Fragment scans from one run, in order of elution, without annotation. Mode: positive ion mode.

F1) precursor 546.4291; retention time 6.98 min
95.0555; 9 / 121.0761; 9 / 135.0927; 15 / 145.0811; 11 / 163.1263; 10 / 198.1104; 13 / 244.1192; 21 / 257.1270; 21 / 500.4186; 16 / 501.4275; 14 / 528.4443; 8 / 543.3958; 19 / 544.4161; 30 / 546.4287; 999

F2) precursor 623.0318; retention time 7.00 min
289.9307; 65 / 331.9439; 81 / 351.9511; 73 / 393.9637; 186 / 413.9703; 101 / 415.9667; 142 / 455.9820; 174 / 475.9891; 179 / 477.9850; 369 / 540.0040; 927 / 541.0050; 97 / 558.0155; 305 / 620.7078; 162 / 623.0314; 999

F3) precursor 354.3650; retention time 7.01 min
88.0457; 10 / 88.0819; 9 / 95.0553; 6 / 97.0749; 8 / 102.0624; 8 / 116.0815; 13 / 144.1159; 6 / 158.1319; 16 / 172.1486; 12 / 284.2826; 392 / 285.2870; 64 / 286.2842; 7 / 312.3183; 8 / 354.3643; 999

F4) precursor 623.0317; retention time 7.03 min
331.9428; 99 / 351.9510; 62 / 393.9646; 198 / 413.9713; 107 / 415.9664; 114 / 455.9835; 135 / 457.9817; 47 / 475.9903; 194 / 477.9853; 337 / 540.0044; 849 / 541.0073; 86 / 558.0142; 269 / 620.7084; 180 / 623.0315; 999

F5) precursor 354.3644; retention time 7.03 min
88.0449; 22 / 102.0639; 35 / 130.0981; 11 / 172.1487; 19 / 284.2825; 461 / 285.2862; 50 / 286.2919; 10 / 352.3517; 22 / 354.3641; 999

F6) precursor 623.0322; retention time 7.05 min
289.9308; 83 / 331.9440; 132 / 351.9529; 92 / 393.9637; 243 / 413.9709; 152 / 415.9663; 146 / 455.9832; 198 / 475.9900; 235 / 477.9857; 366 / 540.0037; 999 / 541.0052; 98 / 558.0161; 310 / 620.7080; 173 / 623.0316; 993

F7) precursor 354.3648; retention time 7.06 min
71.0552; 10 / 88.0471; 23 / 102.0632; 19 / 158.1330; 16 / 172.1481; 14 / 184.0534; 12 / 284.2828; 404 / 285.2863; 75 / 286.2912; 10 / 354.3650; 999

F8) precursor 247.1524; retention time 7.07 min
83.0313; 32 / 107.0326; 60 / 124.0614; 999 / 125.0650; 57 / 148.0649; 176 / 165.0923; 139 / 166.0982; 25 / 189.0935; 41 / 206.1233; 25

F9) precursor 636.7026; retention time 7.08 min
324.3546; 148 / 325.3594; 33 / 328.3472; 24 / 339.1863; 28 / 352.3842; 188 / 353.3906; 37 / 356.3804; 25 / 547.4021; 50 / 618.6940; 71 / 619.6931; 55 / 633.4557; 33 / 634.4655; 47 / 634.5121; 23 / 636.7018; 999

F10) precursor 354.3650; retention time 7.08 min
83.0534; 82 / 284.2827; 526 / 285.2842; 65 / 352.1759; 40 / 354.3662; 999

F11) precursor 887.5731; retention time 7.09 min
473.2307; 35 / 515.2427; 99 / 516.2413; 25 / 547.2676; 41 / 575.2640; 331 / 576.2667; 125 / 577.2753; 26 / 825.5272; 30 / 827.5427; 34 / 870.5715; 29 / 884.6403; 24 / 885.5583; 999 / 885.6671; 51 / 887.5687; 566

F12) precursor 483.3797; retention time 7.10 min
95.0564; 107 / 109.0740; 79 / 123.0915; 73 / 135.0932; 182 / 137.1090; 62 / 149.0734; 108 / 149.1095; 71 / 177.1437; 78 / 189.1439; 109 / 191.1605; 122 / 215.1615; 68 / 233.1747; 168 / 287.2248; 177 / 483.3800; 999

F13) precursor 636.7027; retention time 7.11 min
296.3195; 21 / 324.3548; 177 / 325.3584; 28 / 328.3427; 23 / 352.3854; 152 / 353.3871; 33 / 395.2725; 30 / 507.3668; 36 / 547.3931; 54 / 618.6888; 65 / 619.6990; 31 / 633.4447; 25 / 634.4622; 30 / 636.7015; 999

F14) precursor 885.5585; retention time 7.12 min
473.2257; 26 / 515.2429; 81 / 516.2404; 26 / 547.2690; 53 / 575.2640; 317 / 576.2661; 117 / 593.2733; 31 / 825.5447; 39 / 827.5483; 31 / 869.5780; 26 / 870.5674; 22 / 883.6239; 58 / 883.6857; 28 / 885.5568; 999

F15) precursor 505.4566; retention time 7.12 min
95.0557; 8 / 97.0706; 9 / 193.1729; 8 / 275.1458; 7 / 406.3013; 14 / 467.3295; 8 / 502.3914; 7 / 502.4455; 11 / 503.4398; 142 / 503.5110; 12 / 505.4570; 999

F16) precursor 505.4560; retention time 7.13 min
81.0382; 6 / 95.0547; 13 / 109.0745; 6 / 119.0605; 6 / 123.0906; 13 / 149.1084; 6 / 191.0871; 6 / 193.0632; 7 / 406.3103; 15 / 490.2677; 6 / 502.3897; 10 / 502.4394; 14 / 503.4402; 129 / 505.4563; 999

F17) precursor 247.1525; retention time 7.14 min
107.0334; 65 / 124.0613; 999 / 125.0656; 61 / 148.0648; 329 / 165.0934; 157

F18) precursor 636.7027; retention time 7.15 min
296.3175; 24 / 324.3538; 184 / 325.3552; 31 / 352.3872; 152 / 353.3875; 26 / 507.3618; 32 / 618.6946; 54 / 619.6976; 40 / 633.4249; 24 / 633.4841; 26 / 633.5270; 32 / 634.4573; 20 / 634.5013; 35 / 636.7012; 999

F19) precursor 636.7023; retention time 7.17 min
324.3517; 164 / 325.3587; 49 / 328.3455; 36 / 352.3856; 150 / 353.3873; 61 / 356.3830; 16 / 507.3638; 23 / 618.6894; 58 / 619.7008; 33 / 633.4495; 18 / 633.5192; 61 / 634.4486; 16 / 634.5172; 33 / 636.7022; 999

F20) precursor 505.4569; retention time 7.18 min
105.0410; 6 / 107.0597; 9 / 131.0576; 6 / 315.2180; 10 / 430.3582; 5 / 456.4229; 9 / 469.3576; 6 / 502.3996; 10 / 502.4382; 17 / 503.3651; 13 / 503.4398; 249 / 505.4556; 999

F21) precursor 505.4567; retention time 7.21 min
123.0911; 9 / 149.1094; 7 / 235.1244; 5 / 277.1263; 6 / 315.2171; 9 / 456.4066; 6 / 457.4189; 7 / 467.3455; 9 / 502.4303; 16 / 503.3598; 11 / 503.4409; 276 / 505.4561; 999

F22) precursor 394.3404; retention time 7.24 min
134.0719; 153 / 135.0751; 17 / 268.1706; 6 / 322.2430; 33 / 323.2509; 31 / 324.2545; 7 / 394.3405; 999

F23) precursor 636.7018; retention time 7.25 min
324.3520; 141 / 325.3536; 40 / 328.3452; 16 / 352.3851; 156 / 353.3907; 58 / 356.3777; 28 / 395.2707; 17 / 618.6951; 60 / 619.6948; 31 / 633.4666; 20 / 633.5092; 27 / 634.4614; 28 / 634.5086; 18 / 636.7031; 999

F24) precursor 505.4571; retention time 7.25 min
109.0747; 22 / 120.0570; 16 / 135.0940; 16 / 149.1123; 30 / 177.1442; 15 / 184.0551; 15 / 316.2265; 15 / 456.4110; 28 / 467.3422; 17 / 502.4302; 64 / 503.3381; 30 / 503.4417; 999 / 505.4551; 315

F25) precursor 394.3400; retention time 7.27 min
95.0570; 8 / 109.0741; 7 / 123.0902; 10 / 134.0721; 177 / 135.0754; 18 / 145.0790; 6 / 159.0994; 6 / 253.1438; 6 / 268.1701; 17 / 322.2431; 26 / 323.2487; 39 / 324.2506; 13 / 355.2433; 8 / 394.3404; 999

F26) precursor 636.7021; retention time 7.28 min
324.3532; 155 / 325.3561; 54 / 328.3480; 18 / 338.3717; 16 / 352.3864; 183 / 353.3912; 46 / 356.3853; 14 / 507.3631; 15 / 618.6934; 72 / 619.7006; 33 / 633.4460; 25 / 633.5208; 23 / 634.4738; 25 / 636.7026; 999

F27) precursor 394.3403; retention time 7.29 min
69.0350; 5 / 95.0556; 11 / 133.0775; 6 / 134.0720; 172 / 135.0765; 19 / 157.0788; 8 / 173.1160; 5 / 251.1504; 6 / 253.1420; 6 / 268.1704; 21 / 269.1717; 6 / 322.2406; 27 / 323.2513; 36 / 394.3405; 999

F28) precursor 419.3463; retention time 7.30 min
111.0170; 18 / 114.1011; 10 / 125.0339; 43 / 141.0307; 37 / 153.0323; 999 / 154.0354; 101 / 155.0387; 10 / 419.3451; 100

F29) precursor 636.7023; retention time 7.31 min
71.0528; 12 / 324.3532; 139 / 325.3554; 47 / 328.3460; 18 / 352.3857; 151 / 353.3871; 44 / 356.3769; 14 / 507.3581; 37 / 618.6935; 57 / 619.6963; 32 / 633.4716; 17 / 634.4615; 13 / 634.5169; 18 / 636.7022; 999

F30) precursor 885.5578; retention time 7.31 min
341.2936; 12 / 437.1865; 20 / 515.2398; 18 / 547.2681; 56 / 548.2701; 25 / 575.2624; 166 / 576.2712; 57 / 593.2763; 36 / 825.5291; 29 / 826.5356; 20 / 827.5571; 23 / 869.5658; 13 / 883.6348; 47 / 885.5576; 999

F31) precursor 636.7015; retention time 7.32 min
296.3207; 17 / 324.3538; 199 / 325.3583; 54 / 328.3474; 17 / 352.3868; 164 / 353.3896; 50 / 356.3839; 24 / 380.4183; 15 / 507.3625; 44 / 618.6926; 59 / 619.6926; 27 / 633.4562; 28 / 634.4489; 20 / 636.7021; 999

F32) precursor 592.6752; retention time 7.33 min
122.0703; 10 / 135.0939; 10 / 284.3214; 11 / 313.2599; 14 / 533.2659; 10 / 589.3469; 26 / 589.4438; 22 / 589.4888; 20 / 590.3582; 17 / 590.4464; 22 / 590.4935; 18 / 590.5764; 12 / 590.6588; 11 / 592.6750; 999

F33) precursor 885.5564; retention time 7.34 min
437.1862; 46 / 515.2435; 26 / 547.2690; 84 / 548.2764; 38 / 575.2637; 272 / 576.2702; 90 / 593.2751; 25 / 825.5284; 41 / 826.5388; 25 / 827.5401; 26 / 882.6540; 24 / 883.6000; 28 / 883.7043; 27 / 885.5562; 999

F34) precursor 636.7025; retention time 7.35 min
213.0603; 17 / 296.3199; 17 / 324.3537; 152 / 325.3548; 47 / 328.3482; 34 / 352.3864; 150 / 353.3892; 32 / 356.3784; 17 / 507.3629; 61 / 618.6885; 47 / 619.6934; 33 / 634.3536; 15 / 634.5317; 16 / 636.7014; 999

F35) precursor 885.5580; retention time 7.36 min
411.3496; 27 / 437.1852; 31 / 487.2468; 40 / 547.2692; 153 / 575.2641; 413 / 576.2671; 183 / 593.2743; 59 / 722.6276; 27 / 825.5362; 50 / 827.5518; 29 / 882.5038; 29 / 882.6673; 30 / 883.6382; 49 / 885.5558; 999

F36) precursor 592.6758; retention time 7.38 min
135.0969; 8 / 215.1245; 8 / 312.3186; 8 / 338.3293; 7 / 351.2410; 11 / 352.3908; 11 / 381.2201; 7 / 463.3334; 8 / 487.4423; 11 / 589.4379; 16 / 589.4832; 18 / 590.4813; 18 / 590.5457; 10 / 592.6754; 999

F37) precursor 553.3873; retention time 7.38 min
263.1813; 57 / 283.2522; 59 / 296.3203; 115 / 312.1643; 55 / 313.1708; 999 / 314.1735; 203 / 315.1701; 64 / 550.4454; 50 / 550.6283; 575 / 551.3606; 101 / 551.4557; 80 / 551.4883; 90 / 551.6339; 255 / 553.3871; 368

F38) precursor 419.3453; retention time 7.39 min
83.0584; 49 / 95.0561; 54 / 109.0738; 58 / 114.1011; 58 / 121.0751; 74 / 125.0333; 83 / 135.0928; 54 / 137.1075; 52 / 153.0323; 999 / 154.0349; 80 / 294.0560; 52 / 416.4159; 89 / 417.2929; 48 / 419.3432; 108

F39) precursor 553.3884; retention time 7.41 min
262.2396; 299 / 263.1855; 80 / 283.2515; 81 / 296.3184; 242 / 313.1705; 999 / 314.1736; 220 / 315.1669; 141 / 410.3587; 84 / 550.4437; 132 / 550.4941; 92 / 550.6270; 997 / 551.3683; 170 / 551.6296; 616 / 553.3937; 487

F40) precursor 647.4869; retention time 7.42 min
109.0722; 171 / 193.1022; 206 / 235.0780; 336 / 392.2496; 166 / 517.3546; 213 / 519.3663; 560 / 520.3589; 182 / 559.3943; 383 / 560.4025; 139 / 629.4772; 188 / 644.4745; 344 / 644.5267; 237 / 645.4564; 948 / 647.4890; 999

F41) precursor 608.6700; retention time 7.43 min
282.3051; 12 / 296.3199; 231 / 297.3224; 55 / 300.3138; 27 / 317.1985; 21 / 324.3532; 12 / 338.3694; 13 / 352.3859; 207 / 353.3892; 65 / 356.3815; 25 / 590.6617; 64 / 591.6642; 40 / 605.4756; 15 / 608.6702; 999

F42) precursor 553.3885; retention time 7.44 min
109.0742; 80 / 250.2400; 105 / 262.2422; 220 / 263.1816; 146 / 280.2543; 84 / 296.3217; 225 / 313.1698; 999 / 314.1708; 128 / 550.4454; 79 / 550.6272; 835 / 551.3640; 128 / 551.4509; 135 / 551.6274; 542 / 553.3849; 421

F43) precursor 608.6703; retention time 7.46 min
296.3201; 226 / 297.3239; 51 / 300.3155; 27 / 317.1977; 15 / 338.3692; 10 / 352.3853; 204 / 353.3897; 57 / 356.3805; 19 / 590.6603; 67 / 591.6620; 33 / 605.4797; 13 / 606.4747; 11 / 606.6843; 10 / 608.6699; 999

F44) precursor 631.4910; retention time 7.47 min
149.1100; 31 / 313.2685; 25 / 319.2126; 67 / 324.3502; 92 / 331.2156; 88 / 352.3853; 89 / 355.0622; 30 / 375.2470; 57 / 618.6858; 41 / 628.4677; 35 / 628.5361; 32 / 629.4744; 390 / 629.5928; 25 / 631.4902; 999

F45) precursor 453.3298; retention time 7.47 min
83.0569; 48 / 95.0561; 48 / 97.0723; 46 / 109.0742; 74 / 125.1065; 41 / 187.0176; 999 / 188.0208; 167 / 205.0314; 60 / 408.4128; 77 / 409.4184; 43 / 450.3883; 137 / 451.2328; 41 / 451.3895; 63 / 453.3317; 191

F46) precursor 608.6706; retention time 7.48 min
296.3202; 229 / 297.3228; 48 / 300.3148; 22 / 317.1972; 11 / 324.3525; 13 / 338.3683; 20 / 352.3854; 208 / 353.3892; 47 / 356.3807; 18 / 590.6586; 68 / 591.6633; 37 / 605.4780; 12 / 606.6912; 10 / 608.6701; 999

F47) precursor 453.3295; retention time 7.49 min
95.0566; 57 / 109.0739; 89 / 161.1124; 40 / 187.0175; 999 / 188.0206; 138 / 205.0290; 72 / 251.1134; 35 / 408.4113; 150 / 409.4140; 51 / 411.3707; 35 / 450.3993; 62 / 451.2088; 35 / 451.4118; 61 / 453.3228; 134

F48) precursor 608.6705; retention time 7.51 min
296.3198; 222 / 297.3240; 48 / 300.3145; 22 / 324.3520; 14 / 352.3852; 212 / 353.3892; 59 / 354.3929; 12 / 356.3810; 31 / 357.3850; 9 / 590.6594; 75 / 591.6642; 40 / 605.4724; 17 / 606.6760; 11 / 608.6704; 999

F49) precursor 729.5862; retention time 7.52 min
109.0728; 24 / 119.0579; 30 / 124.0593; 13 / 159.0944; 14 / 184.0538; 45 / 191.1595; 14 / 413.3170; 18 / 685.4346; 93 / 686.4365; 40 / 726.5271; 19 / 726.5750; 14 / 726.6418; 22 / 727.5378; 43 / 729.5869; 999

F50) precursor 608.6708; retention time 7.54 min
282.3032; 12 / 296.3195; 218 / 297.3244; 59 / 300.3148; 26 / 324.3511; 12 / 338.3696; 18 / 352.3857; 227 / 353.3900; 52 / 356.3821; 22 / 590.6613; 71 / 591.6604; 34 / 605.4796; 14 / 606.4772; 16 / 608.6697; 999

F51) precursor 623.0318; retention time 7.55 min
289.9313; 72 / 331.9431; 127 / 393.9634; 192 / 413.9720; 135 / 415.9681; 118 / 455.9808; 197 / 457.9806; 84 / 475.9891; 220 / 477.9855; 365 / 540.0036; 956 / 541.0049; 116 / 558.0156; 263 / 620.7070; 350 / 623.0312; 999

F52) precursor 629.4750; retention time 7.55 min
313.2697; 23 / 317.1979; 112 / 318.2054; 21 / 319.2109; 53 / 355.0600; 15 / 372.2069; 22 / 373.2271; 82 / 374.2296; 18 / 375.2410; 18 / 626.5133; 22 / 626.5456; 19 / 627.4916; 48 / 627.5661; 17 / 629.4745; 999

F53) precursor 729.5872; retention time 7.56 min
119.0589; 62 / 124.0616; 13 / 147.0902; 14 / 184.0536; 69 / 313.2608; 12 / 335.1799; 12 / 685.4353; 69 / 686.4429; 29 / 726.5250; 20 / 726.6292; 17 / 727.4632; 14 / 727.5551; 74 / 727.6573; 15 / 729.5866; 999

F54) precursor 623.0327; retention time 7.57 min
331.9444; 143 / 351.9531; 93 / 393.9629; 210 / 413.9714; 150 / 415.9670; 153 / 455.9825; 189 / 457.9790; 82 / 475.9892; 211 / 477.9863; 345 / 540.0035; 881 / 541.0061; 97 / 558.0160; 254 / 620.7069; 369 / 623.0311; 999

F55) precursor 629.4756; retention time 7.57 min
137.0345; 14 / 313.2580; 18 / 317.2002; 100 / 318.2005; 20 / 319.2154; 37 / 321.2310; 29 / 355.0596; 16 / 372.2086; 15 / 373.2309; 48 / 374.2226; 16 / 626.4851; 30 / 626.5379; 21 / 627.4889; 48 / 629.4752; 999

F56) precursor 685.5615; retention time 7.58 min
95.0548; 9 / 205.1061; 8 / 294.2403; 7 / 317.1981; 11 / 589.4856; 9 / 664.6174; 13 / 667.5998; 8 / 668.5544; 8 / 682.4691; 10 / 682.5267; 9 / 682.6196; 8 / 683.4594; 11 / 683.5492; 16 / 685.5602; 999

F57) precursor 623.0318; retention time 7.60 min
289.9312; 81 / 331.9428; 101 / 351.9509; 74 / 393.9631; 204 / 413.9724; 121 / 415.9678; 126 / 455.9828; 193 / 475.9889; 202 / 477.9859; 368 / 540.0040; 999 / 541.0050; 107 / 558.0140; 278 / 620.7067; 465 / 623.0314; 992

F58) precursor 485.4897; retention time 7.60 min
81.0384; 527 / 83.0556; 527 / 95.0556; 975 / 97.0724; 307 / 109.0744; 999 / 111.0910; 297 / 123.0916; 482 / 137.1082; 534 / 151.1238; 175 / 179.1609; 224 / 228.2164; 315 / 283.2461; 169 / 431.4556; 257 / 483.3607; 211

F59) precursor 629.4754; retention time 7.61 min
313.2625; 29 / 317.1991; 144 / 318.2009; 46 / 319.2171; 71 / 320.2180; 16 / 333.1965; 15 / 355.0620; 29 / 372.2094; 19 / 373.2258; 56 / 375.2477; 20 / 626.4948; 25 / 627.4650; 45 / 627.5133; 71 / 629.4745; 999

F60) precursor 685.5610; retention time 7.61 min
109.0741; 11 / 262.2351; 11 / 280.2516; 10 / 298.2643; 9 / 411.3586; 15 / 664.6288; 19 / 666.6109; 10 / 682.4879; 11 / 682.6052; 15 / 683.3632; 12 / 683.4351; 10 / 683.4935; 19 / 683.6156; 11 / 685.5595; 999

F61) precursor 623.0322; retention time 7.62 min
289.9314; 52 / 331.9440; 94 / 351.9502; 87 / 393.9628; 175 / 413.9702; 140 / 415.9663; 116 / 455.9822; 166 / 475.9896; 175 / 477.9856; 318 / 540.0042; 783 / 541.0071; 85 / 558.0151; 260 / 620.7073; 414 / 623.0312; 999

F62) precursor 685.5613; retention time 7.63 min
89.0298; 9 / 93.0395; 10 / 280.2549; 23 / 298.2616; 17 / 309.1581; 12 / 589.4802; 10 / 664.6315; 10 / 665.6376; 10 / 666.5725; 8 / 682.5190; 15 / 682.6149; 14 / 683.4386; 12 / 683.5192; 23 / 685.5609; 999

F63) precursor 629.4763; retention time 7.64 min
81.0409; 21 / 109.0734; 18 / 223.0465; 20 / 301.2035; 21 / 317.1986; 115 / 318.2017; 53 / 319.2148; 75 / 355.0617; 21 / 373.2282; 77 / 375.2520; 23 / 626.5135; 47 / 627.3864; 19 / 627.4938; 87 / 629.4766; 999

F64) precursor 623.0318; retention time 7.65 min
289.9300; 63 / 331.9435; 86 / 351.9503; 90 / 393.9639; 228 / 413.9714; 125 / 415.9667; 134 / 455.9844; 176 / 475.9893; 227 / 477.9863; 401 / 540.0043; 973 / 541.0085; 119 / 558.0145; 294 / 620.7064; 463 / 623.0313; 999

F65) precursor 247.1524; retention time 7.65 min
83.0298; 91 / 107.0319; 104 / 124.0613; 999 / 125.0656; 34 / 148.0635; 387 / 165.0909; 135

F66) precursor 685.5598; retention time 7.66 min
109.0732; 17 / 207.0820; 21 / 262.2415; 24 / 280.2490; 16 / 634.5770; 24 / 646.6172; 17 / 664.6233; 32 / 665.6349; 20 / 668.5859; 25 / 682.4599; 17 / 682.5372; 24 / 683.5408; 46 / 683.6188; 21 / 685.5601; 999

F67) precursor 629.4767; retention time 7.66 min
299.0573; 48 / 313.2607; 52 / 317.2005; 191 / 318.2011; 50 / 319.2151; 202 / 321.2261; 30 / 355.0600; 68 / 373.2256; 69 / 375.2396; 44 / 611.5057; 33 / 626.4781; 44 / 626.5267; 41 / 627.5109; 226 / 629.4792; 999

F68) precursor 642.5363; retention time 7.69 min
133.0791; 17 / 209.0959; 26 / 303.2214; 13 / 625.5258; 14 / 638.7092; 25 / 639.3327; 19 / 639.4677; 41 / 639.5334; 28 / 639.7071; 49 / 640.4977; 15 / 640.5430; 23 / 640.5787; 23 / 640.7167; 15 / 642.5360; 999

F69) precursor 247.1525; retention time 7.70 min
83.0284; 43 / 107.0338; 45 / 124.0615; 999 / 125.0645; 60 / 148.0642; 226 / 165.0922; 102

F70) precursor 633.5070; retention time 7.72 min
133.0601; 49 / 180.0830; 65 / 283.1618; 62 / 319.2137; 106 / 324.3524; 243 / 325.3542; 57 / 352.3846; 254 / 353.3871; 53 / 375.2388; 46 / 618.6875; 80 / 630.3774; 251 / 631.3824; 102 / 631.4908; 999 / 633.5065; 689

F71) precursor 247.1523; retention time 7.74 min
83.0300; 41 / 107.0331; 91 / 124.0619; 999 / 125.0660; 37 / 148.0636; 222 / 149.0656; 24 / 165.0919; 109

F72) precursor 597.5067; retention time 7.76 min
296.3184; 15 / 311.2864; 11 / 312.3175; 13 / 338.3674; 9 / 340.3426; 8 / 429.3183; 9 / 594.4760; 7 / 594.6788; 110 / 595.3655; 7 / 595.4390; 9 / 595.4965; 8 / 595.5483; 7 / 595.6728; 23 / 597.5060; 999

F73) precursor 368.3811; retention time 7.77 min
74.0265; 19 / 102.0627; 38 / 116.0821; 24 / 130.0969; 20 / 237.0925; 24 / 368.3817; 999

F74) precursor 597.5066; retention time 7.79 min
97.0724; 10 / 282.3054; 13 / 283.2523; 11 / 311.2851; 16 / 312.3151; 21 / 411.3621; 15 / 593.6732; 24 / 594.5773; 11 / 594.6799; 107 / 595.2754; 13 / 595.4194; 12 / 595.4618; 11 / 595.6577; 42 / 597.5064; 999

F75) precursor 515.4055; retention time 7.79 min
228.2173; 30 / 256.2506; 178 / 283.2513; 237 / 284.2533; 45 / 475.3987; 25 / 483.3776; 487 / 484.3831; 182 / 485.3860; 82 / 512.4114; 67 / 512.4399; 69 / 512.5024; 133 / 513.4215; 81 / 513.5085; 90 / 515.4047; 999

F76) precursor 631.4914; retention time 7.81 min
180.0839; 33 / 212.1130; 35 / 313.2649; 43 / 319.2136; 244 / 324.3509; 37 / 352.3858; 63 / 375.2413; 63 / 474.3109; 59 / 530.3737; 69 / 586.4316; 40 / 629.3734; 959 / 629.4887; 47 / 629.5445; 43 / 631.4908; 999

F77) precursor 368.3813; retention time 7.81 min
71.0518; 17 / 88.0453; 41 / 97.0343; 14 / 102.0629; 21 / 116.0814; 22 / 158.1310; 13 / 197.0688; 13 / 200.1795; 13 / 237.0994; 19 / 242.2312; 17 / 324.3331; 14 / 368.3809; 999

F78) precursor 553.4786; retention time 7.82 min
105.0389; 12 / 196.1065; 10 / 264.2552; 15 / 283.2443; 12 / 296.3190; 55 / 385.2852; 20 / 512.4025; 10 / 550.4686; 10 / 550.6280; 189 / 551.3531; 14 / 551.4445; 17 / 551.5032; 18 / 551.6295; 81 / 553.4793; 999

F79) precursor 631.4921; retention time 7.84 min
313.2656; 63 / 319.2134; 153 / 320.2180; 54 / 324.3521; 68 / 352.3862; 46 / 375.2448; 91 / 474.3097; 137 / 475.3108; 46 / 530.3745; 104 / 586.4360; 76 / 629.3726; 200 / 629.4857; 42 / 629.5367; 55 / 631.4924; 999

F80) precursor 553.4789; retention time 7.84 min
97.0730; 10 / 264.2546; 9 / 283.2490; 20 / 296.3181; 39 / 298.3353; 12 / 385.2881; 23 / 515.3976; 11 / 550.4096; 8 / 550.4758; 8 / 550.6250; 126 / 551.3582; 14 / 551.4497; 23 / 551.6316; 63 / 553.4784; 999

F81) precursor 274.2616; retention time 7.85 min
88.0444; 106 / 100.0477; 50 / 106.0584; 80 / 228.2144; 47 / 230.2373; 51 / 254.2303; 54 / 256.2501; 249 / 274.2615; 999

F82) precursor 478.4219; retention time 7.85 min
240.1826; 170 / 268.1774; 61 / 294.3075; 60 / 418.4021; 51 / 446.3959; 114 / 448.4165; 61 / 450.4282; 248 / 451.4319; 97 / 457.4556; 56 / 460.4087; 179 / 475.3044; 51 / 475.3855; 56 / 476.3895; 90 / 478.4226; 999

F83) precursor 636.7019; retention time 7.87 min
180.0829; 57 / 212.1091; 23 / 324.3527; 187 / 325.3578; 38 / 352.3853; 171 / 353.3885; 29 / 356.3842; 20 / 618.6891; 53 / 619.6970; 29 / 633.4521; 18 / 633.5038; 46 / 634.4533; 19 / 634.5041; 33 / 636.7025; 999

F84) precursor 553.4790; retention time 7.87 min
283.2459; 10 / 296.3161; 24 / 298.3330; 12 / 385.2852; 16 / 515.4036; 14 / 550.3771; 10 / 550.4366; 12 / 550.5257; 19 / 550.6271; 182 / 551.3920; 11 / 551.4555; 24 / 551.5461; 13 / 551.6307; 83 / 553.4795; 999

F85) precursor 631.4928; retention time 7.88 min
180.0822; 220 / 212.1123; 159 / 319.2151; 401 / 324.3494; 149 / 352.3859; 142 / 474.3107; 849 / 475.3113; 190 / 530.3714; 605 / 531.3740; 239 / 586.4354; 392 / 587.4403; 189 / 629.5099; 177 / 629.5478; 156 / 631.4919; 999

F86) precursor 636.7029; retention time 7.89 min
180.0821; 80 / 212.1107; 51 / 324.3530; 164 / 325.3535; 40 / 328.3495; 25 / 352.3844; 172 / 353.3911; 38 / 356.3811; 26 / 618.6948; 62 / 619.6967; 29 / 633.5054; 38 / 634.4872; 23 / 634.5366; 24 / 636.7026; 999

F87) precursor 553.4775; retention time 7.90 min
121.0765; 13 / 296.3158; 41 / 297.3237; 14 / 298.3381; 17 / 341.2629; 15 / 385.2816; 22 / 550.3850; 14 / 550.4697; 12 / 550.6270; 271 / 551.2806; 15 / 551.3494; 21 / 551.4656; 18 / 551.6328; 165 / 553.4781; 999

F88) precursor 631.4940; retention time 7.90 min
180.0845; 305 / 212.1096; 190 / 319.2130; 258 / 324.3534; 351 / 352.3846; 262 / 418.2427; 131 / 474.3115; 995 / 475.3129; 365 / 530.3730; 662 / 531.3771; 259 / 586.4342; 411 / 587.4382; 242 / 629.5112; 301 / 631.4922; 999

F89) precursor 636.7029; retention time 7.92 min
180.0811; 54 / 212.1113; 45 / 324.3531; 193 / 325.3552; 36 / 328.3507; 30 / 352.3858; 153 / 353.3892; 58 / 356.3808; 26 / 618.6903; 61 / 619.6996; 24 / 633.4470; 27 / 633.5009; 36 / 634.5103; 34 / 636.7029; 999

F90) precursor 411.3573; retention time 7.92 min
93.0399; 75 / 97.0717; 85 / 109.0377; 62 / 111.0895; 58 / 149.0748; 58 / 157.0782; 101 / 161.0702; 59 / 175.0893; 109 / 189.1434; 58 / 213.1474; 71 / 275.2554; 59 / 340.3470; 100 / 409.2092; 89 / 411.3556; 999

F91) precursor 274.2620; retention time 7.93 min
70.0328; 50 / 88.0453; 68 / 102.0639; 117 / 106.0584; 231 / 212.2204; 111 / 230.1217; 51 / 254.2336; 178 / 256.2495; 212 / 272.2438; 57 / 274.2610; 999

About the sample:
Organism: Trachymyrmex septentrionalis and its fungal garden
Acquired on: impact HD
Extract: dichloromethane:methanol 2:1
Latitude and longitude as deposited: 34.59 N, 78.45 W
Material: fungus garden
Project: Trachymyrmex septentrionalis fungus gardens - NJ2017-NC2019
